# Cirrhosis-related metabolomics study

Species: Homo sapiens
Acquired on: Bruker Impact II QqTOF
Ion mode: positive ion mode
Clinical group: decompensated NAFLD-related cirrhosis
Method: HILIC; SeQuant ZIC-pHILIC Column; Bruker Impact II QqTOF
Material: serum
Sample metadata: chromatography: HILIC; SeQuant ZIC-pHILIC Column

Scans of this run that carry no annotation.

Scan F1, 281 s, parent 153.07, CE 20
mz,intensity
136.04,999
153.07,951
92.05,537
108.05,370
110.06,249
109.08,197
80.05,164
126.06,110
137.05,71
67.04,71
82.07,67
128.08,65
95.02,61
84.05,61

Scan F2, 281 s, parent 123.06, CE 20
mz,intensity
123.06,999
80.05,624
96.05,155
78.04,154

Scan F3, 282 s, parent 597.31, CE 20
mz,intensity
464.29,999
339.30,839
337.28,752
341.31,634
153.07,414

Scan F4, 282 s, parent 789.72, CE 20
mz,intensity
89.06,999
103.08,775
133.09,774
787.61,751
184.08,677
177.12,636
191.14,436
147.11,404
786.61,396
87.05,391

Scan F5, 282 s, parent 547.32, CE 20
mz,intensity
104.11,999
184.08,878
545.35,781
547.37,475
414.31,422
544.35,395
185.08,147
415.31,129
432.32,118
528.36,112

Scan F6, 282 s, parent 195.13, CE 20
mz,intensity
130.07,999

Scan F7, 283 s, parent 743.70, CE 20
mz,intensity
89.06,999
133.09,626
103.08,509
147.11,400
191.13,308
177.12,266
87.05,238
159.14,224
101.10,214
87.08,200
101.06,197

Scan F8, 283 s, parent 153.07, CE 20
mz,intensity
153.07,999
136.04,694
92.05,290
108.05,277
110.06,183
80.05,125
128.08,70
126.06,61
109.08,61
137.05,56
95.02,53
78.04,42
67.05,41
82.07,41
122.03,37
67.02,36
93.06,35

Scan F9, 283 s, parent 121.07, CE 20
mz,intensity
80.05,999
96.05,369

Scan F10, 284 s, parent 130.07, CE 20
mz,intensity
130.07,999
86.10,485

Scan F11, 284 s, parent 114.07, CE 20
mz,intensity
114.07,999
70.07,921

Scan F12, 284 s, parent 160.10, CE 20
mz,intensity
100.08,999
98.06,440

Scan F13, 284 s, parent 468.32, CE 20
mz,intensity
468.32,999
184.08,733
104.11,535
414.31,286
432.32,136

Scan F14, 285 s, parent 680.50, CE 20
mz,intensity
663.46,999
664.47,517
89.06,507
133.09,346
607.40,225
665.47,155
147.11,140
429.17,140
103.08,135

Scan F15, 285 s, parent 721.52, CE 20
mz,intensity
89.06,999
133.09,709
103.08,443
147.11,314
191.13,273
87.05,239
177.12,232
101.06,231
205.15,229

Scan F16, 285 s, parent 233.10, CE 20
mz,intensity
199.10,999
135.09,960
93.07,745

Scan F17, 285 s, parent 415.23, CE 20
mz,intensity
119.09,999

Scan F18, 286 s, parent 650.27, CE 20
mz,intensity
299.15,999
89.06,995
133.09,808
650.27,618

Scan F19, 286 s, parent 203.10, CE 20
mz,intensity
121.07,999
85.03,719
79.06,520
107.05,486
149.06,318
125.10,294
93.07,273
139.08,254
97.11,238
167.08,185

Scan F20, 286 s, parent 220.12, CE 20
mz,intensity
121.07,999
185.09,972
149.07,802
85.03,672
167.08,579
107.05,450
139.08,422
93.07,363
79.06,272
203.10,256
97.07,105
186.09,99
122.07,93
125.06,88
111.09,83
83.05,80
150.07,68
168.08,65
91.06,61
103.04,60
131.05,59
103.06,57
140.08,56
108.06,44
94.08,31
86.04,30

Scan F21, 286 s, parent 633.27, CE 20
mz,intensity
633.26,999
299.15,129
301.12,50

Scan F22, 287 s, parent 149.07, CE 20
mz,intensity
86.06,999
93.07,138

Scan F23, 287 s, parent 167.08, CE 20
mz,intensity
93.07,999
75.05,840

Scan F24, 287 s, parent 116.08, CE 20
mz,intensity
72.08,999

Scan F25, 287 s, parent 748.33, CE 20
mz,intensity
89.06,999
133.09,804
103.08,793
177.12,406
147.11,397
191.14,334

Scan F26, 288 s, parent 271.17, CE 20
mz,intensity
130.05,999
84.05,360
129.07,231

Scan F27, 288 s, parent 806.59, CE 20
mz,intensity
89.06,999
133.09,755
103.08,681
806.58,513
496.35,439
184.08,427
177.12,375
101.10,321
147.11,316
191.14,305

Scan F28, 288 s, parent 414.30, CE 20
mz,intensity
119.09,999
414.31,627

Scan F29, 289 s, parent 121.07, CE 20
mz,intensity
80.05,999
121.07,626
103.06,521

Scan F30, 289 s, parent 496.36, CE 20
mz,intensity
184.08,999
496.35,994
104.11,697
478.34,65
185.08,59
494.33,56
86.10,40
105.11,35
479.34,18
313.28,17
258.12,17

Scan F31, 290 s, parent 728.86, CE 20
mz,intensity
89.06,999
133.09,854
103.08,600
147.11,516
184.08,456
87.05,327
726.17,272
145.13,264
191.14,256

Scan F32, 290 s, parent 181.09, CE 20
mz,intensity
79.06,999

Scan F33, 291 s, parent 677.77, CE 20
mz,intensity
663.46,999
89.06,662
184.08,568
664.47,439
133.09,329
103.08,263
675.55,212
607.41,192
87.08,189
299.15,171
147.11,171

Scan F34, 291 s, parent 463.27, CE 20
mz,intensity
268.27,999
288.17,868
443.15,534
414.31,531
269.23,498
257.18,475

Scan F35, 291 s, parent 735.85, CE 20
mz,intensity
89.06,999
133.09,859
103.08,753
147.11,639
177.12,467
191.13,355

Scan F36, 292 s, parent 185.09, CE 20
mz,intensity
121.07,999
85.03,637
79.06,620
107.05,577
93.07,534
149.06,502
139.08,183
91.06,137
83.05,121
97.07,118
150.07,111
103.06,101
111.08,96

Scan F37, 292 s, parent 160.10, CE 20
mz,intensity
100.08,999
72.08,107
101.08,61

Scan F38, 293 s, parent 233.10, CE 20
mz,intensity
130.07,999
199.10,868
93.07,866
130.05,781

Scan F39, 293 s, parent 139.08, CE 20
mz,intensity
93.07,999

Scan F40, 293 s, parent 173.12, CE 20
mz,intensity
95.09,999
130.07,919

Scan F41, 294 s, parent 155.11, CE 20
mz,intensity
153.07,999
136.04,648
108.05,342
92.05,249
110.06,173
137.05,89
126.06,80
80.05,80
155.06,79

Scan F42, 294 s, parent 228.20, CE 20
mz,intensity
95.09,999
109.10,760
81.07,463

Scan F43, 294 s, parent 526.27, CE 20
mz,intensity
524.38,999
184.08,455
104.11,399
463.24,79
523.37,64
506.37,48
526.38,45
287.21,40
105.11,33
185.08,28
86.10,26
464.25,21
341.31,13
507.37,12
526.27,12
414.31,11

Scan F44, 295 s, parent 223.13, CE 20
mz,intensity
150.07,999
122.07,780
103.04,733
186.09,580
85.03,553
168.08,455
94.08,401
108.06,386
79.06,354
140.08,336
93.07,328
86.04,297

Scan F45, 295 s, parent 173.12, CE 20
mz,intensity
130.07,999

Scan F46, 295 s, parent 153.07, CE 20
mz,intensity
153.07,999
136.04,659
92.05,384
108.05,367
110.06,219
80.05,104
126.06,98
78.04,70
95.02,65
137.05,62

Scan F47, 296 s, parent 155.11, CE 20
mz,intensity
153.07,999
136.04,575
108.05,361
92.05,355
110.06,217
80.05,121
137.05,108
126.06,94

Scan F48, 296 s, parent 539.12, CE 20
mz,intensity
539.12,999
338.35,418
184.08,226

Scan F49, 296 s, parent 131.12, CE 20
mz,intensity
86.10,999

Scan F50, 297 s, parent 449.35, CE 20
mz,intensity
414.31,999
415.31,273
432.32,177
339.27,136
399.21,116
229.15,114
321.27,103
76.04,96
257.18,93

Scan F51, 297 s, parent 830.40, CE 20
mz,intensity
89.06,999
301.13,887
133.09,886
147.11,828
496.35,748
103.08,583
101.06,422
191.13,376
